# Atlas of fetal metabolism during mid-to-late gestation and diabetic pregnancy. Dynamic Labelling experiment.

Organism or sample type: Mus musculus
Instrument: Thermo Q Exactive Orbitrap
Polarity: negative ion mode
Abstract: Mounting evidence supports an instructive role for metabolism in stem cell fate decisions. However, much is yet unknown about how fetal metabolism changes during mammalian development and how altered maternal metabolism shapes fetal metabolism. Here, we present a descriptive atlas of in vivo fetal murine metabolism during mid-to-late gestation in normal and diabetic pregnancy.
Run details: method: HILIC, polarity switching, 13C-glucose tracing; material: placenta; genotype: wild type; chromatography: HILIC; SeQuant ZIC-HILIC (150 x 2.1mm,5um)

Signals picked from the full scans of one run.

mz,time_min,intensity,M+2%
145.060,4.91,1.5e5,-
127.050,4.91,9.4e4,-
84.044,4.91,8.1e4,-
304.084,4.91,7.8e4,-
307.083,4.91,6.5e4,-
176.001,4.91,6.0e4,-
203.091,4.91,5.0e4,-
339.085,4.91,3.7e4,-
213.076,4.91,3.4e4,-
227.091,4.91,3.3e4,-
146.050,4.91,3.0e4,-
241.071,4.91,2.1e4,-
225.076,4.91,1.8e4,-
306.087,4.91,1.7e4,-
434.211,4.91,1.7e4,-
847.447,4.91,1.6e4,-
260.113,4.91,1.3e4,-
108.044,4.91,1.1e4,-
195.043,4.97,1.7e5,-
102.018,4.97,1.2e5,-
230.102,4.97,6.3e4,-
116.075,4.97,5.4e4,-
174.016,4.97,5.1e4,-
406.133,4.97,3.1e4,-
312.111,4.97,2.2e4,-
321.099,4.97,2.2e4,-
116.077,4.97,1.9e4,-
134.864,4.97,1.5e4,-
396.188,4.97,1.4e4,-
209.022,4.97,1.4e4,-
328.154,4.97,1.2e4,-
116.049,5.01,1.6e5,-
320.160,5.01,1.4e5,-
366.103,5.01,9.5e4,-
182.056,5.01,8.5e4,-
141.065,5.01,8.0e4,-
219.097,5.01,6.6e4,-
186.112,5.01,5.8e4,-
106.979,5.01,4.9e4,-
185.021,5.01,4.6e4,-
142.065,5.01,4.2e4,-
159.091,5.01,3.3e4,-
297.045,5.01,3.2e4,-
134.972,5.01,3.0e4,-
110.060,5.01,3.0e4,-
125.989,5.01,2.6e4,-
125.899,5.01,2.3e4,-
210.043,5.01,1.9e4,-
365.134,5.01,1.7e4,-
163.111,5.01,1.4e4,-
91.030,5.01,1.2e4,-
197.081,5.01,1.1e4,-
203.066,5.07,1.8e5,-
337.043,5.07,1.2e5,-
221.065,5.07,1.2e5,-
414.169,5.07,1.2e5,-
155.045,5.07,7.8e4,-
154.050,5.07,7.1e4,-
79.956,5.07,6.2e4,-
215.066,5.07,5.5e4,-
241.037,5.07,4.1e4,-
390.133,5.07,3.4e4,-
158.044,5.07,2.7e4,-
418.182,5.07,2.5e4,-
256.093,5.07,2.4e4,-
242.042,5.07,2.3e4,-
138.066,5.07,1.5e4,-
136.039,5.12,1.6e5,-
198.953,5.12,1.6e5,-
93.044,5.12,6.7e4,-
103.013,5.12,3.2e4,-
158.060,5.12,2.1e4,-
346.150,5.12,1.4e4,-
241.118,5.12,1.1e4,-
75.007,5.18,2.2e5,-
197.957,5.18,4.0e4,-
457.155,5.18,2.3e4,-
350.108,5.18,1.9e4,-
132.922,5.18,1.8e4,-
92.049,5.18,1.6e4,-
141.054,5.18,1.4e4,-
122.023,5.18,1.2e4,-
371.973,5.23,2.2e5,-
293.996,5.23,1.8e5,-
391.031,5.23,1.3e5,-
363.073,5.23,6.2e4,-
383.045,5.23,5.0e4,-
217.015,5.23,4.1e4,-
155.014,5.23,3.8e4,-
246.056,5.23,3.7e4,-
173.025,5.23,3.5e4,-
402.106,5.23,3.4e4,-
345.011,5.23,3.0e4,-
393.083,5.23,1.9e4,-
289.016,5.23,1.4e4,-
242.077,5.29,2.0e5,-
113.034,5.29,9.2e4,-
157.024,5.29,9.2e4,-
145.049,5.29,8.8e4,-
251.003,5.29,8.6e4,-
390.980,5.29,6.1e4,-
450.947,5.29,6.0e4,-
213.000,5.29,5.8e4,-
180.032,5.29,5.1e4,-
199.037,5.29,4.1e4,-
232.992,5.29,3.0e4,-
138.986,5.29,2.7e4,-
264.059,5.29,2.4e4,-
328.924,5.29,2.4e4,-
188.985,5.29,2.1e4,-
199.953,5.29,2.0e4,-
250.006,5.29,1.9e4,-
298.022,5.29,1.7e4,-
449.950,5.29,1.3e4,-
259.129,5.34,1.7e5,-
192.032,5.34,6.5e4,-
152.022,5.34,4.9e4,-
292.166,5.34,4.7e4,-
108.019,5.34,4.3e4,-
249.054,5.34,2.9e4,-
404.166,5.34,2.6e4,-
380.904,5.34,2.3e4,-
375.021,5.34,2.0e4,-
117.054,5.34,1.8e4,-
281.111,5.34,1.7e4,-
362.112,5.34,1.7e4,-
239.059,5.34,1.5e4,-
389.984,5.34,1.5e4,-
419.062,5.34,1.5e4,-
89.041,5.34,1.4e4,-
219.939,5.34,1.4e4,-
254.906,5.34,1.2e4,-
97.028,5.34,1.1e4,-
127.075,5.40,2.1e5,-
187.041,5.40,1.3e5,-
140.985,5.40,1.3e5,-
189.075,5.40,7.9e4,-
455.083,5.40,7.8e4,-
265.043,5.40,6.4e4,-
293.114,5.40,6.0e4,-
437.073,5.40,4.6e4,-
470.007,5.40,4.4e4,-
194.939,5.40,3.9e4,-
292.891,5.40,3.3e4,-
155.945,5.40,2.8e4,-
454.087,5.40,2.6e4,-
126.055,5.40,2.0e4,-
396.864,5.40,2.0e4,-
219.076,5.40,2.0e4,-
255.109,5.40,2.0e4,-
217.107,5.40,1.9e4,-
183.040,5.40,1.9e4,-
312.010,5.40,1.8e4,-
151.029,5.40,1.7e4,-
290.028,5.40,1.4e4,-
124.970,5.40,1.4e4,-
387.996,5.40,1.4e4,-
436.076,5.40,1.2e4,-
250.947,5.40,1.2e4,-
255.087,5.40,1.0e4,-
150.041,5.45,1.3e5,-
220.082,5.45,6.4e4,-
81.044,5.45,6.2e4,-
125.034,5.45,5.2e4,-
225.098,5.45,5.1e4,-
181.035,5.45,3.6e4,-
225.054,5.45,3.6e4,-
233.077,5.45,3.2e4,-
335.901,5.45,2.5e4,-
172.023,5.45,2.4e4,-
116.074,5.45,2.3e4,-
188.938,5.45,1.7e4,-
156.943,5.45,1.7e4,-
336.059,5.45,1.5e4,-
380.861,5.45,1.4e4,-
277.930,5.45,1.4e4,-
308.098,5.45,1.3e4,-
221.081,5.45,1.2e4,-
258.920,5.51,2.1e5,-
139.006,5.51,2.1e5,-
206.046,5.51,1.1e5,-
336.897,5.51,1.0e5,13
276.931,5.51,8.0e4,-
443.123,5.51,7.6e4,-
280.902,5.51,7.0e4,-
249.006,5.51,5.9e4,-
257.924,5.51,5.6e4,-
377.141,5.51,5.4e4,-
143.045,5.51,4.5e4,-
358.879,5.51,4.1e4,-
214.082,5.51,3.9e4,-
259.920,5.51,3.8e4,-
122.966,5.51,3.3e4,-
320.894,5.51,3.3e4,-
161.008,5.51,3.3e4,-
364.083,5.51,3.2e4,-
174.976,5.51,3.0e4,-
392.030,5.51,2.9e4,-
440.871,5.51,2.6e4,-
171.040,5.51,2.5e4,-
